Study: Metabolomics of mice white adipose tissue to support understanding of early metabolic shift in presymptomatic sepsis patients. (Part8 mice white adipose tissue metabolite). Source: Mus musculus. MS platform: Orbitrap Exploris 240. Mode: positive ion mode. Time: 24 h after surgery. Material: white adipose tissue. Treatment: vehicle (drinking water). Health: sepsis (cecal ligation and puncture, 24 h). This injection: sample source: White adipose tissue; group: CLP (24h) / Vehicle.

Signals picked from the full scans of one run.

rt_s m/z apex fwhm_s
426 939.627 2.3e5 4
426 772.721 2.2e5 6
426 471.259 2.1e5 3
427 721.424 1.6e6 3
427 656.373 8.0e5 3
427 819.963 7.3e5 3
427 663.383 6.6e5 3
427 847.468 6.2e5 4
427 511.328 5.8e5 3
427 705.223 5.5e5 3
427 656.173 5.4e5 3
427 820.213 5.3e5 3
427 245.138 5.2e5 3
427 285.131 5.2e5 3
427 708.140 4.5e5 4
427 88.022 4.2e5 3
427 824.964 4.0e5 3
427 670.582 3.9e5 3
427 167.107 3.4e5 14
427 698.909 3.4e5 3
427 825.212 3.3e5 3
427 656.573 3.2e5 3
427 837.725 2.7e5 5
427 940.073 2.5e5 4
427 832.875 2.5e5 3
427 941.521 2.4e5 3
427 430.229 2.4e5 4
427 847.868 2.1e5 5
427 199.181 1.9e5 16
427 941.297 1.9e5 4
428 241.204 1.7e6 3
428 666.340 1.4e6 3
428 481.401 7.4e5 3
428 534.327 4.7e5 4
428 821.459 1.0e6 3
428 533.341 6.5e5 3
428 723.764 4.1e5 3
428 687.899 3.0e5 3
428 852.696 2.6e5 3
428 184.133 2.5e5 3
428 846.419 2.3e5 4
429 548.356 9.7e5 3
429 821.709 9.4e5 3
429 807.453 7.8e5 3
429 332.197 7.4e5 3
429 219.138 7.2e5 3
429 831.463 6.9e5 3
429 807.204 6.6e5 3
429 555.355 6.5e5 3
429 229.143 5.2e5 4
429 798.202 4.7e5 3
429 335.134 4.1e5 3
429 477.274 4.1e5 3
429 780.442 3.9e5 5
429 301.162 3.9e5 3
429 822.210 3.7e5 3
429 806.954 3.7e5 4
429 737.390 2.8e5 3
429 659.384 2.8e5 3
430 229.227 1.0e6 3
430 794.948 7.2e5 3
430 107.085 6.6e5 5
430 552.843 6.2e5 3
430 794.696 5.7e5 3
430 169.122 3.9e5 5
430 756.876 3.4e5 3
430 757.129 3.1e5 3
430 241.141 2.6e5 4
430 775.703 2.4e5 3
430 819.264 1.3e6 3
430 819.063 1.0e6 3
430 358.270 9.1e5 8
430 819.465 8.7e5 3
430 374.229 8.7e5 3
430 514.360 8.3e5 3
430 151.112 6.4e5 5
430 396.211 6.1e5 3
430 682.724 5.3e5 3
430 321.131 5.2e5 2
430 577.367 5.1e5 3
430 168.138 2.8e5 5
430 765.449 2.7e5 4
430 186.149 2.3e5 3
430 81.070 2.3e5 7
430 211.133 2.0e5 8
431 608.867 1.1e6 3
431 400.221 9.6e5 3
431 608.616 5.9e5 3
431 697.901 5.1e5 3
431 599.381 4.7e5 3
431 223.130 4.3e5 4
431 544.315 3.7e5 5
431 811.487 2.6e5 3
431 697.647 2.5e5 3
431 763.433 2.0e5 3
432 417.250 9.8e5 3
432 344.255 8.9e5 3
432 684.914 5.6e5 3
432 842.971 5.6e5 3
432 542.811 3.7e5 3
432 392.255 1.4e6 7
432 646.129 8.0e5 3
432 645.878 5.9e5 3
432 330.239 5.2e5 5
432 843.221 4.7e5 3
432 414.236 4.3e5 7
432 726.095 3.6e5 3
432 621.393 3.0e5 3
432 842.720 2.7e5 3
432 722.918 2.2e5 3
432 861.167 2.1e5 3
432 803.191 1.9e5 3
433 403.198 9.1e5 3
433 472.303 6.9e5 3
433 164.074 6.1e5 3
433 337.125 5.5e5 3
433 629.031 5.3e5 3
433 583.352 4.5e5 3
433 756.429 4.3e5 3
433 273.167 3.9e5 4
433 117.091 3.2e5 5
433 689.382 3.0e5 3
433 207.159 2.8e5 5
433 803.376 2.8e5 4
433 807.922 2.1e5 5
434 315.168 1.2e6 3
434 759.701 7.3e5 3
434 759.952 5.4e5 3
434 775.778 3.6e5 4
434 756.629 2.6e5 5
434 316.223 2.3e5 3
434 338.205 1.9e5 3
434 749.426 1.9e5 3
434 199.094 9.1e5 3
434 504.751 6.0e5 3
434 825.462 4.6e5 3
434 637.429 4.0e5 3
434 888.502 3.6e5 3
434 676.143 3.6e5 3
434 101.060 3.5e5 5
434 824.962 2.3e5 3
434 809.276 2.2e5 3
435 155.047 1.2e6 3
435 177.112 1.0e6 3
435 405.192 9.4e5 3
435 103.039 9.3e5 3
435 327.170 7.1e5 3
435 832.156 6.1e5 3
435 127.015 5.7e5 3
435 804.419 2.8e5 5
435 750.081 2.1e5 4
436 356.254 7.8e5 5
436 792.871 7.9e5 3
436 88.022 7.5e5 3
436 179.107 7.5e5 5
436 613.429 6.3e5 3
436 181.071 4.5e5 3
436 793.032 4.3e5 3
436 163.060 4.0e5 3
436 792.973 3.5e5 5
436 792.815 3.0e5 4
436 836.974 3.0e5 6
436 193.122 2.7e5 3
436 746.928 2.5e5 3
437 211.094 1.5e6 3
437 203.128 7.5e5 3
437 189.112 7.4e5 4
437 151.112 7.3e5 4
437 171.102 6.3e5 3
437 133.101 5.0e5 3
437 836.919 4.9e5 5
437 697.062 4.7e5 4
437 202.144 4.0e5 3
437 93.070 3.9e5 3
437 836.862 3.8e5 5
437 223.130 3.8e5 3
437 183.102 3.5e5 11
437 793.132 3.5e5 2
437 753.581 2.1e5 3
437 125.096 2.0e5 3
438 231.207 1.7e6 3
438 225.043 1.3e6 3
438 792.923 5.0e5 5
438 123.117 4.8e5 11
438 687.372 4.3e5 3
438 841.853 3.9e5 7
438 837.086 2.7e5 5
439 671.891 1.2e6 3
439 894.518 5.3e5 3
439 195.138 3.1e5 7
439 886.148 2.9e5 4
439 239.149 2.6e5 18
440 172.133 1.8e6 4
440 227.125 1.5e6 3
440 101.096 1.3e6 3
440 155.107 9.2e5 5
440 83.086 5.2e5 3
440 185.115 4.8e5 4
440 195.099 4.7e5 3
440 109.101 4.6e5 9
